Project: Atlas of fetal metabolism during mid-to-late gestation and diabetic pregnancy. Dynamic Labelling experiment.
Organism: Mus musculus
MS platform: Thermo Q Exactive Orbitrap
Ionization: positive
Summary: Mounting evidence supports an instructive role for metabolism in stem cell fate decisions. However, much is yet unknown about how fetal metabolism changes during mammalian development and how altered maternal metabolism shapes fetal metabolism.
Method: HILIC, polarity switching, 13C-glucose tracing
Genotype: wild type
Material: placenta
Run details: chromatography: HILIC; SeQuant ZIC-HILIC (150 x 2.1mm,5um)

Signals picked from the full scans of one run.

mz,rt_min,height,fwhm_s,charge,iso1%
213.1478,21.92,3.3e3,85,-,-
206.0246,21.92,3.3e3,49,-,-
167.1427,21.92,2.8e3,13,-,-
195.0875,21.97,2.9e4,388,-,-
212.1113,21.97,1.3e4,242,-,-
188.0242,21.97,9.3e3,222,-,-
112.0758,21.97,8.6e3,46,-,-
220.1814,21.97,7.6e3,357,-,-
143.0701,21.97,5.0e3,417,-,-
83.0859,21.97,4.1e3,20,-,-
344.8862,21.97,3.9e3,19,-,-
212.0842,22.03,7.0e4,281,-,-
212.0863,22.03,6.6e4,262,-,-
215.0939,22.03,3.8e4,347,-,-
129.1273,22.03,4.2e3,245,-,-
225.1229,22.08,5.4e3,308,-,-
153.1020,22.08,5.2e3,520,-,-
137.0595,22.08,3.9e3,69,-,-
204.1225,22.08,3.7e3,39,-,-
534.8398,22.08,3.6e3,49,-,-
188.0916,22.08,3.5e3,99,-,-
201.1229,22.08,3.4e3,82,-,-
288.1434,22.08,3.1e3,33,-,-
111.0918,22.08,2.9e3,23,-,-
215.1021,22.13,8.0e3,196,-,-
173.0166,22.13,4.3e3,157,-,-
152.0703,22.13,3.8e3,245,-,-
201.1119,22.13,3.6e3,108,-,-
378.8858,22.13,2.7e3,42,-,-
121.0188,22.19,3.5e4,232,-,-
240.1417,22.19,1.9e4,527,-,-
172.0964,22.19,1.1e4,497,-,-
376.8994,22.19,5.5e3,397,-,-
212.1383,22.19,5.1e3,39,-,-
156.0419,22.19,3.9e3,62,-,-
120.0557,22.19,3.9e3,42,-,-
179.1063,22.19,3.8e3,45,-,-
139.0292,22.24,1.5e4,193,-,-
278.9146,22.24,6.0e3,457,-,-
124.0504,22.24,3.2e3,42,-,-
102.0132,22.30,7.4e4,20,-,-
96.0239,22.30,1.7e4,288,-,-
165.0084,22.30,7.8e3,216,-,-
294.0555,22.30,6.3e3,222,-,-
95.0399,22.30,4.2e3,52,-,-
121.0272,22.30,3.8e3,29,-,-
295.1644,22.30,3.2e3,33,-,-
121.1052,22.30,3.0e3,39,-,-
141.0543,22.30,2.9e3,26,-,-
145.0186,22.35,5.1e4,55,-,-
162.0450,22.35,1.3e4,222,-,-
84.0812,22.35,4.0e3,36,-,-
182.1173,22.35,3.8e3,26,-,-
200.9384,22.35,3.4e3,39,-,-
138.0912,22.35,3.1e3,29,-,-
102.0552,22.41,6.0e4,187,-,-
338.8939,22.41,1.1e4,341,-,-
278.9274,22.41,1.0e4,347,-,-
178.9558,22.41,9.4e3,337,-,-
212.1143,22.41,9.3e3,294,-,-
212.0632,22.41,6.6e3,75,-,-
212.0711,22.41,6.0e3,88,-,-
126.0536,22.41,4.3e3,42,-,-
199.0958,22.41,4.0e3,71,-,-
262.1428,22.41,3.2e3,52,-,-
212.1297,22.46,5.4e3,46,-,-
344.8864,22.46,5.4e3,26,-,-
322.9043,22.46,4.9e3,144,-,-
146.1173,22.46,4.8e3,397,-,-
222.9455,22.46,3.9e3,36,-,-
438.8532,22.46,3.0e3,36,-,-
296.9253,22.52,6.1e4,487,-,-
378.8738,22.52,1.3e4,483,-,-
460.8211,22.52,5.3e3,101,-,-
571.9498,22.52,4.1e3,26,-,-
362.8967,22.57,1.5e4,111,-,-
200.9501,22.57,1.3e4,288,-,-
360.8631,22.57,1.0e4,563,-,-
136.0755,22.57,8.9e3,325,-,-
444.8455,22.57,6.1e3,49,-,-
177.1273,22.57,3.3e3,39,-,-
159.0649,22.57,2.8e3,45,-,-
218.9482,22.62,5.0e4,417,-,-
300.8966,22.62,1.5e4,134,-,-
400.8556,22.62,1.1e4,33,-,-
240.9428,22.62,8.7e3,55,-,-
186.9118,22.62,7.4e3,42,-,-
300.9092,22.62,5.4e3,147,-,-
100.9792,22.62,5.1e3,206,-,-
188.1753,22.62,4.6e3,78,-,-
187.0964,22.62,4.3e3,85,-,-
266.9138,22.62,4.0e3,16,-,-
98.0715,22.62,3.9e3,177,-,-
382.8441,22.62,3.9e3,16,-,-
102.0552,22.68,6.5e4,16,-,-
140.9712,22.68,6.2e4,138,-,-
143.1064,22.68,1.7e4,450,-,-
240.9298,22.68,1.5e4,33,-,-
142.0054,22.68,1.1e4,351,-,-
366.8682,22.68,8.7e3,26,-,-
284.9197,22.68,7.7e3,36,-,-
162.9531,22.68,6.3e3,49,-,-
466.8268,22.68,6.2e3,26,-,-
262.9122,22.68,6.1e3,23,-,-
140.0704,22.68,5.6e3,367,-,-
488.8086,22.68,5.5e3,16,-,-
422.8372,22.68,5.1e3,26,-,-
99.0443,22.68,5.0e3,477,-,-
108.0446,22.68,4.1e3,151,-,-
280.9351,22.68,4.0e3,16,-,-
572.7905,22.68,3.5e3,13,-,-
115.0867,22.68,3.4e3,39,-,-
180.9637,22.73,4.9e4,29,-,-
322.8785,22.73,9.8e3,26,-,-
250.8914,22.73,8.9e3,29,-,-
226.9038,22.73,8.6e3,29,-,-
88.0397,22.73,8.5e3,252,-,-
306.9013,22.73,8.1e3,26,-,-
388.8502,22.73,6.9e3,23,-,-
169.0969,22.73,4.6e3,82,-,-
126.0549,22.73,4.4e3,46,-,-
184.9195,22.73,4.4e3,26,-,-
550.8097,22.73,4.3e3,16,-,-
268.1034,22.73,4.1e3,19,-,-
280.1206,22.73,4.0e3,68,-,-
229.1432,22.73,3.2e3,19,-,-
206.9427,22.78,8.7e3,33,-,-
272.9145,22.78,8.3e3,19,-,-
290.8833,22.78,8.0e3,23,-,-
484.8937,22.78,7.5e3,23,-,-
356.8547,22.78,6.6e3,16,-,-
316.9039,22.78,6.3e3,16,-,-
266.8962,22.78,4.8e3,16,-,-
507.9784,22.78,4.7e3,13,-,-
202.9455,22.78,3.8e3,16,-,-
344.2269,22.78,3.0e3,23,-,-
286.9275,22.84,1.7e4,20,-,-
393.4426,22.84,9.8e3,13,-,-
423.9600,22.84,8.8e3,50,-,-
252.9279,22.84,7.7e3,16,-,-
402.0146,22.84,5.7e3,23,-,-
80.0500,22.84,5.5e3,777,-,-
573.9496,22.84,4.9e3,13,-,-
155.0813,22.84,4.1e3,75,-,-
552.8093,22.89,5.4e4,20,-,-
424.8632,22.89,3.9e4,23,-,-
592.8009,22.89,2.7e4,10,-,-
216.0659,22.89,2.6e4,114,-,-
658.7729,22.89,2.3e4,10,-,-
530.8272,22.89,2.2e4,13,-,-
508.8457,22.89,2.1e4,13,-,-
592.8270,22.89,1.7e4,10,-,-
698.7914,22.89,1.1e4,13,-,-
404.4339,22.89,1.0e4,13,-,-
486.8634,22.89,1.0e4,13,-,-
314.9020,22.89,8.9e3,13,-,-
720.7734,22.89,8.9e3,10,-,-
351.4518,22.89,7.1e3,13,-,-
228.0060,22.89,5.0e3,26,-,-
213.0357,22.89,4.2e3,29,-,-
128.9482,22.95,8.2e3,30,-,-
89.0713,22.95,8.0e3,295,-,-
199.1690,23.01,8.2e4,13,-,-
319.2832,23.01,7.9e4,10,-,-
314.3044,23.01,7.0e4,10,-,-
193.1333,23.01,6.6e4,17,1,11
286.2732,23.01,5.2e4,10,-,-
198.0006,23.01,4.9e4,17,-,-
313.1747,23.01,4.7e4,20,-,-
283.1645,23.01,4.6e4,17,-,-
111.1170,23.01,4.3e4,17,-,-
294.2054,23.01,3.6e4,10,-,-
340.3199,23.01,3.5e4,10,-,-
335.1954,23.01,3.2e4,17,-,-
151.0963,23.01,3.2e4,17,-,-
375.1877,23.01,2.7e4,13,-,-
327.0070,23.01,2.6e4,17,-,-
370.2324,23.01,2.6e4,17,-,-
329.0040,23.01,2.6e4,17,-,-
415.2098,23.01,2.6e4,13,-,-
406.2210,23.01,2.5e4,10,-,-
388.2101,23.01,2.0e4,10,-,-
336.1793,23.01,1.7e4,20,-,-
98.9845,23.01,1.6e4,10,-,-
144.9928,23.01,1.6e4,88,-,-
335.1566,23.01,1.6e4,13,-,-
179.9900,23.01,1.6e4,20,-,-
297.1588,23.01,1.5e4,16,-,-
191.1638,23.01,1.5e4,13,-,-
141.0908,23.01,1.5e4,413,-,-
256.0582,23.01,1.3e4,46,-,-
115.0754,23.01,1.2e4,305,-,-
291.1695,23.01,1.2e4,16,-,-
113.0598,23.01,1.1e4,223,-,-
157.0858,23.01,9.9e3,42,-,-
139.0751,23.01,9.9e3,447,-,-
157.1221,23.01,8.0e3,275,-,-
198.1123,23.01,8.0e3,85,-,-
185.1171,23.01,7.6e3,23,-,-
285.1798,23.01,7.5e3,20,-,-
156.1017,23.01,7.5e3,145,-,-
163.0387,23.01,7.1e3,43,-,-
128.9578,23.01,7.0e3,51,-,-
141.1020,23.01,5.8e3,203,-,-
99.0807,23.01,5.8e3,155,-,-
200.1279,23.01,5.2e3,219,-,-
173.1169,23.06,8.5e4,16,-,-
161.0958,23.06,7.1e4,13,-,-
117.0699,23.06,6.6e4,16,-,-
280.2627,23.06,6.5e4,10,-,-
190.0496,23.06,5.8e4,556,-,-
170.1173,23.06,5.8e4,13,-,-
250.1770,23.06,5.8e4,10,-,-
211.1689,23.06,5.6e4,13,-,-
193.1584,23.06,5.1e4,13,-,-
153.0907,23.06,4.7e4,13,-,-
318.2992,23.06,4.6e4,13,-,-
212.1640,23.06,4.1e4,13,-,-
272.2576,23.06,4.1e4,13,-,-
214.1795,23.06,4.0e4,13,-,-
107.0705,23.06,4.0e4,17,-,-
135.0802,23.06,3.9e4,13,-,-
258.2422,23.06,3.7e4,13,-,-
177.0542,23.06,3.6e4,13,-,-
142.1224,23.06,3.4e4,16,-,-
244.2264,23.06,3.3e4,13,-,-
175.1478,23.06,3.2e4,13,-,-
200.1641,23.06,3.1e4,13,-,-
135.1014,23.06,3.0e4,145,-,-
119.0855,23.06,2.8e4,16,-,-
163.1325,23.06,2.8e4,20,-,-
166.0860,23.06,2.7e4,13,-,-
125.0961,23.06,2.7e4,20,-,-
219.0985,23.06,2.7e4,13,-,-
177.1271,23.06,2.6e4,13,-,-
123.0804,23.06,2.6e4,20,-,-
197.1533,23.06,2.6e4,13,-,-
227.2002,23.06,2.5e4,13,-,-
249.1844,23.06,2.5e4,13,-,-
183.1012,23.06,2.4e4,13,-,-
107.0857,23.06,2.4e4,13,-,-
137.0958,23.06,2.3e4,16,-,-
298.2731,23.06,2.3e4,10,-,-
243.1484,23.06,2.2e4,13,-,-
197.1282,23.06,2.2e4,17,-,-
198.1848,23.06,2.2e4,13,-,-
226.1797,23.06,2.1e4,20,-,-
123.1168,23.06,2.0e4,20,-,-
195.1377,23.06,2.0e4,13,-,-
346.3304,23.06,2.0e4,10,-,-
203.1064,23.06,1.9e4,13,-,-
213.1843,23.06,1.9e4,13,-,-
233.1894,23.06,1.9e4,13,-,-
183.1740,23.06,1.8e4,10,-,-
256.2266,23.06,1.8e4,10,-,-
111.0806,23.06,1.8e4,49,-,-
219.9825,23.06,1.7e4,17,-,-
139.1115,23.06,1.7e4,114,-,-
209.1535,23.06,1.7e4,13,-,-
121.1012,23.06,1.7e4,17,-,-
152.1067,23.06,1.7e4,13,-,-
261.1589,23.06,1.6e4,13,-,-
135.1166,23.06,1.5e4,20,-,-
133.1010,23.06,1.5e4,16,-,-
105.0337,23.06,1.5e4,10,-,-
255.2308,23.06,1.5e4,20,-,-
121.9661,23.06,1.4e4,23,-,-
137.1323,23.06,1.3e4,59,-,-
112.1078,23.06,1.3e4,13,-,-
151.1478,23.06,1.3e4,16,-,-
169.1220,23.06,1.2e4,20,-,-
186.1487,23.06,1.2e4,16,-,-
183.1377,23.06,1.2e4,16,-,-
153.1271,23.06,1.2e4,23,-,-
151.1115,23.06,1.1e4,62,-,-
235.1690,23.06,1.1e4,30,-,-
167.1065,23.06,1.1e4,278,-,-
215.1636,23.06,1.1e4,321,-,-
81.0704,23.06,1.1e4,62,-,-
193.0017,23.06,1.1e4,16,-,-
223.1686,23.06,1.1e4,16,-,-
181.1220,23.06,1.1e4,20,-,-
93.0702,23.06,1.0e4,16,-,-
251.2000,23.06,1.0e4,16,-,-
191.1790,23.06,1.0e4,17,-,-
121.0647,23.06,1.0e4,23,-,-
182.1173,23.06,1.0e4,20,-,-
171.1015,23.06,9.9e3,27,-,-
110.0602,23.06,9.9e3,197,-,-
185.1533,23.06,9.7e3,20,-,-
158.1173,23.06,9.5e3,131,-,-
115.9642,23.06,9.3e3,27,-,-
179.1427,23.06,9.1e3,13,-,-
83.0860,23.06,9.0e3,27,-,-
105.0701,23.06,8.9e3,23,-,-
165.1271,23.06,8.9e3,27,-,-
129.0909,23.06,8.5e3,403,-,-
199.1436,23.06,8.4e3,16,-,-
178.9859,23.06,8.0e3,16,-,-
214.9835,23.06,7.8e3,20,-,-
143.0813,23.06,7.3e3,282,-,-
150.1123,23.06,7.2e3,540,-,-
244.1901,23.06,7.1e3,20,-,-
165.0908,23.06,7.0e3,17,-,-
141.1271,23.06,6.2e3,27,-,-
168.1016,23.06,5.8e3,164,-,-
238.1795,23.11,8.6e4,13,-,-
158.1537,23.11,8.4e4,16,-,-
228.2316,23.11,7.9e4,13,-,-
310.3094,23.11,5.7e4,10,-,-
360.3225,23.11,4.8e4,10,-,-
200.2005,23.11,4.6e4,13,-,-
172.1692,23.11,3.5e4,17,-,-
327.0770,23.11,3.5e4,10,-,-
146.9801,23.11,3.3e4,33,-,-
247.1798,23.11,3.2e4,10,-,-
186.1849,23.11,3.2e4,13,-,-
125.0709,23.11,2.9e4,20,-,-
210.1850,23.11,2.8e4,17,-,-
220.1691,23.11,2.5e4,10,-,-
336.3248,23.11,2.4e4,10,-,-
196.1693,23.11,2.3e4,13,-,-
144.1381,23.11,2.2e4,13,-,-
156.1380,23.11,2.2e4,20,-,-
209.0595,23.11,1.8e4,16,-,-
154.1223,23.11,1.7e4,16,-,-
168.1380,23.11,1.6e4,13,-,-
140.1068,23.11,1.0e4,23,-,-
166.1224,23.11,1.0e4,17,-,-
184.1694,23.11,9.9e3,27,-,-
112.0760,23.11,9.7e3,149,-,-
116.1070,23.11,8.7e3,30,-,-
95.0858,23.17,5.8e4,47,-,-
122.0964,23.17,3.4e4,20,-,-
169.1333,23.17,2.5e4,23,-,-
181.1332,23.17,1.4e4,17,-,-
219.0470,23.17,1.3e4,13,-,-
113.1091,23.17,1.3e4,13,-,-
180.1016,23.17,1.1e4,23,-,-
151.0863,23.17,1.1e4,20,-,-
136.1119,23.17,8.2e3,41,-,-
295.0696,23.23,3.5e4,13,-,-
112.1082,23.23,2.3e4,17,-,-
181.1696,23.23,9.9e3,13,-,-
158.0961,23.28,1.9e4,17,-,-
122.0600,23.28,9.3e3,158,-,-
128.9481,23.28,9.2e3,20,-,-
167.1540,23.28,7.7e3,14,-,-
286.9275,23.28,7.5e3,34,-,-
72.0449,23.28,3.3e3,51,-,-
246.2421,23.34,7.4e4,14,1,15
680.4782,23.34,6.8e4,20,1,46
274.2732,23.34,5.4e4,14,-,-
685.4331,23.34,1.8e4,20,1,45
341.3515,23.34,1.4e4,31,1,26
369.3828,23.34,1.4e4,27,1,25
144.0806,23.34,9.2e3,14,-,-
662.4983,23.34,7.9e3,14,-,-
285.2892,23.34,7.8e3,31,-,-
138.0660,23.34,4.8e3,432,-,-
195.1126,23.34,4.5e3,24,-,-
132.1017,23.34,3.7e3,189,-,-
234.0895,23.34,3.5e3,31,-,-
701.4061,23.34,3.5e3,14,-,-
130.0650,23.34,2.9e3,96,-,-
218.2109,23.40,2.6e4,17,-,-
313.3202,23.40,1.6e4,27,1,24
145.0758,23.40,1.6e4,17,-,-
90.0553,23.40,3.0e3,76,-,-
123.0916,23.45,2.9e3,237,-,-
262.1430,23.45,2.7e3,182,-,-
510.3978,23.45,2.2e3,21,-,-
168.0686,23.51,4.3e4,321,1,6
154.0528,23.51,7.8e3,82,-,-
512.5017,23.51,4.0e3,24,-,-
88.0397,23.51,3.1e3,216,-,-
206.0665,23.51,3.0e3,21,-,-
97.0400,23.51,2.8e3,258,-,-
174.1485,23.51,2.8e3,52,-,-
137.0247,23.51,2.5e3,17,-,-
208.9339,23.51,2.5e3,21,-,-
405.1709,23.51,2.4e3,41,-,-
647.4569,23.57,7.6e3,31,1,50
409.1425,23.57,3.3e3,45,-,-
138.0548,23.57,3.3e3,261,-,-
165.0907,23.57,2.6e3,52,-,-
387.1605,23.62,4.9e3,59,-,-
541.3971,23.62,3.0e3,34,-,-
445.1184,23.62,2.8e3,28,-,-
264.1586,23.62,2.2e3,38,-,-
388.1951,23.62,2.1e3,42,-,-
331.0010,23.62,2.1e3,35,-,-
148.0965,23.62,2.0e3,48,-,-
112.1084,23.68,1.8e4,41,-,-
232.0398,23.68,1.6e4,93,-,-
230.9159,23.68,3.3e3,124,-,-
540.5331,23.68,3.3e3,24,-,-
160.9666,23.68,2.9e3,72,-,-
131.1258,23.68,2.7e3,52,-,-
152.1066,23.68,2.3e3,35,-,-
